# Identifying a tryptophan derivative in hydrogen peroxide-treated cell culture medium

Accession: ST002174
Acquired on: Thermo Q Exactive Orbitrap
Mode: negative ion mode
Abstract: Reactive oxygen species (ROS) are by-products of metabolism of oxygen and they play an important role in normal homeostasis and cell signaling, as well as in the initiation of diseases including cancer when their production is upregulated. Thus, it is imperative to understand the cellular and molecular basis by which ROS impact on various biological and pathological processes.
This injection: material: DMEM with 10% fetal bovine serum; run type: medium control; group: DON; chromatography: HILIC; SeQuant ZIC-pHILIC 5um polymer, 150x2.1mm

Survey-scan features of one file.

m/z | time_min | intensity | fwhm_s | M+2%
600.3370 | 24.25 | 1.3e5 | 14 | -
201.3347 | 24.25 | 9.0e4 | 51 | -
303.9027 | 24.28 | 1.4e5 | 14 | -
68.6005 | 24.28 | 1.4e5 | 16 | -
208.9536 | 24.28 | 1.3e5 | 54 | -
79.9976 | 24.28 | 7.6e4 | 25 | -
92.0243 | 24.28 | 7.4e4 | 37 | -
138.4238 | 24.28 | 6.8e4 | 21 | -
344.8773 | 24.32 | 2.3e5 | 41 | -
186.9715 | 24.32 | 1.9e5 | 29 | -
315.9021 | 24.32 | 1.8e5 | 50 | -
286.8905 | 24.32 | 1.2e5 | 18 | -
851.7812 | 24.32 | 1.2e5 | 31 | -
450.8420 | 24.32 | 1.1e5 | 25 | -
71.5411 | 24.32 | 9.1e4 | 10 | -
326.9062 | 24.32 | 7.4e4 | 12 | -
115.4437 | 24.32 | 6.5e4 | 18 | -
206.8960 | 24.32 | 5.7e4 | 18 | -
161.9510 | 24.32 | 5.5e4 | 16 | -
150.9615 | 24.35 | 2.0e5 | 47 | -
591.8185 | 24.35 | 1.6e5 | 32 | -
905.0580 | 24.35 | 1.4e5 | 48 | -
882.7816 | 24.35 | 1.3e5 | 18 | -
778.7892 | 24.35 | 1.3e5 | 10 | -
134.5944 | 24.35 | 9.9e4 | 47 | -
225.9682 | 24.35 | 6.5e4 | 18 | -
229.1206 | 24.39 | 1.3e5 | 33 | -
279.3424 | 24.39 | 1.1e5 | 47 | -
919.7002 | 24.39 | 1.0e5 | 20 | -
180.9254 | 24.39 | 1.0e5 | 34 | -
228.7432 | 24.39 | 9.9e4 | 40 | -
472.8400 | 24.39 | 9.7e4 | 46 | -
88.3856 | 24.39 | 8.4e4 | 49 | -
84.9896 | 24.42 | 2.0e5 | 54 | -
792.7440 | 24.42 | 1.8e5 | 29 | -
166.9171 | 24.42 | 1.5e5 | 29 | -
112.0220 | 24.42 | 1.3e5 | 46 | -
803.0732 | 24.42 | 1.3e5 | 32 | -
705.7729 | 24.42 | 1.1e5 | 32 | -
186.9970 | 24.42 | 9.2e4 | 44 | -
124.0533 | 24.42 | 9.0e4 | 47 | -
133.2739 | 24.42 | 8.6e4 | 18 | -
69.7858 | 24.42 | 8.5e4 | 29 | -
516.3527 | 24.45 | 2.4e5 | 31 | -
334.7836 | 24.45 | 2.4e5 | 29 | -
864.7461 | 24.45 | 2.4e5 | 21 | -
348.0023 | 24.45 | 2.3e5 | 42 | -
418.9049 | 24.45 | 2.3e5 | 46 | -
474.8620 | 24.45 | 2.2e5 | 33 | -
622.3181 | 24.45 | 2.0e5 | 34 | -
842.7639 | 24.45 | 1.7e5 | 23 | -
704.1084 | 24.45 | 1.6e5 | 18 | -
611.8269 | 24.45 | 1.6e5 | 27 | -
91.4158 | 24.45 | 1.5e5 | 37 | -
558.8448 | 24.45 | 1.5e5 | 31 | -
898.7084 | 24.45 | 1.3e5 | 23 | -
895.7464 | 24.45 | 1.3e5 | 37 | -
732.7616 | 24.45 | 1.2e5 | 23 | -
750.2650 | 24.45 | 1.1e5 | 39 | -
754.7523 | 24.45 | 1.0e5 | 25 | -
226.2692 | 24.45 | 9.6e4 | 20 | -
776.8177 | 24.45 | 8.8e4 | 25 | -
133.8873 | 24.45 | 8.7e4 | 18 | -
860.8010 | 24.45 | 8.2e4 | 14 | -
108.6576 | 24.45 | 7.1e4 | 18 | -
314.9045 | 24.49 | 2.4e5 | 10 | -
688.1370 | 24.49 | 2.3e5 | 25 | -
145.0059 | 24.49 | 2.3e5 | 44 | -
547.3534 | 24.49 | 2.2e5 | 21 | -
122.9909 | 24.49 | 2.1e5 | 53 | -
296.9193 | 24.49 | 2.1e5 | 36 | -
368.3968 | 24.49 | 1.9e5 | 40 | -
166.9954 | 24.49 | 1.9e5 | 49 | -
364.8797 | 24.49 | 1.8e5 | 35 | -
878.2127 | 24.49 | 1.8e5 | 27 | -
756.8086 | 24.49 | 1.7e5 | 35 | -
767.7507 | 24.49 | 1.7e5 | 30 | -
661.4505 | 24.49 | 1.7e5 | 18 | -
417.8623 | 24.49 | 1.5e5 | 40 | -
845.7267 | 24.49 | 1.4e5 | 25 | -
249.9555 | 24.49 | 1.4e5 | 22 | -
692.8357 | 24.49 | 1.4e5 | 37 | -
628.5183 | 24.49 | 1.3e5 | 20 | -
502.8872 | 24.49 | 1.3e5 | 25 | -
684.3182 | 24.49 | 1.3e5 | 21 | -
269.0040 | 24.49 | 1.3e5 | 42 | -
825.0624 | 24.49 | 1.1e5 | 29 | -
731.1212 | 24.49 | 1.1e5 | 23 | -
185.0126 | 24.49 | 1.1e5 | 61 | -
399.8705 | 24.49 | 1.1e5 | 53 | -
507.0392 | 24.49 | 8.5e4 | 27 | -
73.2589 | 24.49 | 7.0e4 | 29 | -
780.7646 | 24.52 | 2.4e5 | 34 | -
261.9176 | 24.52 | 2.3e5 | 46 | -
661.8351 | 24.52 | 2.3e5 | 28 | -
798.8006 | 24.52 | 2.2e5 | 29 | -
83.0240 | 24.52 | 2.2e5 | 23 | -
452.3794 | 24.52 | 2.2e5 | 14 | -
85.4531 | 24.52 | 2.0e5 | 31 | -
577.8514 | 24.52 | 2.0e5 | 21 | -
864.7200 | 24.52 | 2.0e5 | 32 | -
789.7819 | 24.52 | 1.9e5 | 36 | -
68.6006 | 24.52 | 1.9e5 | 25 | -
410.3883 | 24.52 | 1.7e5 | 31 | -
633.3096 | 24.52 | 1.4e5 | 16 | -
461.7673 | 24.52 | 1.4e5 | 44 | -
676.1133 | 24.52 | 1.4e5 | 23 | -
258.5591 | 24.52 | 1.2e5 | 44 | -
540.8209 | 24.52 | 1.2e5 | 19 | -
660.1429 | 24.52 | 1.2e5 | 23 | -
229.9383 | 24.52 | 1.2e5 | 29 | -
168.9722 | 24.52 | 1.1e5 | 27 | -
353.5384 | 24.52 | 1.1e5 | 32 | -
703.5153 | 24.52 | 1.1e5 | 47 | -
586.8181 | 24.52 | 1.0e5 | 18 | -
739.4300 | 24.52 | 9.9e4 | 16 | -
68.9590 | 24.52 | 9.2e4 | 42 | -
299.2653 | 24.52 | 8.8e4 | 25 | -
803.4066 | 24.52 | 8.4e4 | 14 | -
180.7649 | 24.52 | 8.3e4 | 21 | -
265.3126 | 24.52 | 7.8e4 | 18 | -
320.9028 | 24.52 | 7.3e4 | 18 | -
811.7636 | 24.56 | 2.5e5 | 27 | -
873.3806 | 24.56 | 2.5e5 | 29 | -
683.7753 | 24.56 | 2.3e5 | 27 | -
738.1153 | 24.56 | 2.1e5 | 29 | -
538.3348 | 24.56 | 2.0e5 | 28 | -
703.8260 | 24.56 | 2.0e5 | 37 | -
505.3622 | 24.56 | 2.0e5 | 42 | -
82.9736 | 24.56 | 2.0e5 | 30 | -
895.3710 | 24.56 | 2.0e5 | 34 | -
81.9899 | 24.56 | 1.9e5 | 34 | -
122.9917 | 24.56 | 1.8e5 | 35 | -
608.8525 | 24.56 | 1.8e5 | 42 | -
558.3439 | 24.56 | 1.8e5 | 31 | -
970.6840 | 24.56 | 1.8e5 | 36 | -
373.8848 | 24.56 | 1.7e5 | 29 | -
611.3267 | 24.56 | 1.6e5 | 40 | -
716.1321 | 24.56 | 1.5e5 | 14 | -
69.7861 | 24.56 | 1.5e5 | 32 | -
631.3346 | 24.56 | 1.4e5 | 14 | -
78.4871 | 24.56 | 1.3e5 | 31 | -
840.7916 | 24.56 | 1.3e5 | 22 | -
143.0064 | 24.56 | 1.3e5 | 21 | -
93.2430 | 24.56 | 1.2e5 | 35 | -
157.1301 | 24.56 | 1.2e5 | 44 | -
331.8937 | 24.56 | 1.1e5 | 41 | -
461.8846 | 24.56 | 1.1e5 | 12 | -
642.3268 | 24.56 | 1.0e5 | 29 | -
178.9622 | 24.56 | 1.0e5 | 48 | -
133.8856 | 24.56 | 1.0e5 | 40 | -
717.2908 | 24.56 | 1.0e5 | 21 | -
686.8233 | 24.56 | 1.0e5 | 23 | -
402.8835 | 24.56 | 9.6e4 | 47 | -
79.9392 | 24.56 | 9.5e4 | 36 | -
227.9474 | 24.56 | 8.7e4 | 23 | -
82.0938 | 24.56 | 8.6e4 | 25 | -
85.3251 | 24.56 | 8.5e4 | 25 | -
78.2931 | 24.56 | 8.3e4 | 45 | -
689.7873 | 24.56 | 7.9e4 | 16 | -
527.3308 | 24.59 | 2.4e5 | 37 | -
357.9076 | 24.59 | 2.2e5 | 49 | -
248.9714 | 24.59 | 2.2e5 | 27 | -
600.3357 | 24.59 | 1.9e5 | 12 | -
122.9423 | 24.59 | 1.9e5 | 14 | -
569.3354 | 24.59 | 1.9e5 | 30 | -
727.7812 | 24.59 | 1.8e5 | 34 | -
580.3267 | 24.59 | 1.8e5 | 44 | -
114.9352 | 24.59 | 1.7e5 | 108 | -
354.9362 | 24.59 | 1.7e5 | 16 | -
809.7900 | 24.59 | 1.7e5 | 21 | -
928.7196 | 24.59 | 1.6e5 | 26 | -
723.4600 | 24.59 | 1.5e5 | 25 | -
788.0917 | 24.59 | 1.5e5 | 8 | -
628.5106 | 24.59 | 1.4e5 | 34 | -
944.0244 | 24.59 | 1.4e5 | 32 | -
752.7681 | 24.59 | 1.4e5 | 25 | -
222.9263 | 24.59 | 1.3e5 | 10 | -
434.8556 | 24.59 | 1.3e5 | 34 | -
830.7403 | 24.59 | 1.2e5 | 19 | -
115.0754 | 24.59 | 1.1e5 | 18 | -
648.4531 | 24.59 | 1.1e5 | 16 | -
95.9616 | 24.59 | 9.9e4 | 31 | -
906.7386 | 24.62 | 2.4e5 | 25 | -
825.2294 | 24.62 | 2.1e5 | 34 | -
655.2910 | 24.62 | 2.1e5 | 31 | -
353.8885 | 24.62 | 2.0e5 | 25 | -
754.4190 | 24.62 | 2.0e5 | 25 | -
898.2093 | 24.62 | 1.9e5 | 23 | -
789.7412 | 24.62 | 1.9e5 | 21 | -
689.4532 | 24.62 | 1.7e5 | 25 | -
711.4346 | 24.62 | 1.6e5 | 20 | -
732.4289 | 24.62 | 1.6e5 | 18 | -
745.8173 | 24.62 | 1.6e5 | 37 | -
303.6261 | 24.62 | 1.6e5 | 14 | -
439.9027 | 24.62 | 1.5e5 | 12 | -
384.8763 | 24.62 | 1.4e5 | 37 | -
875.7362 | 24.62 | 1.4e5 | 25 | -
746.7570 | 24.62 | 1.4e5 | 31 | -
496.3438 | 24.62 | 1.4e5 | 38 | -
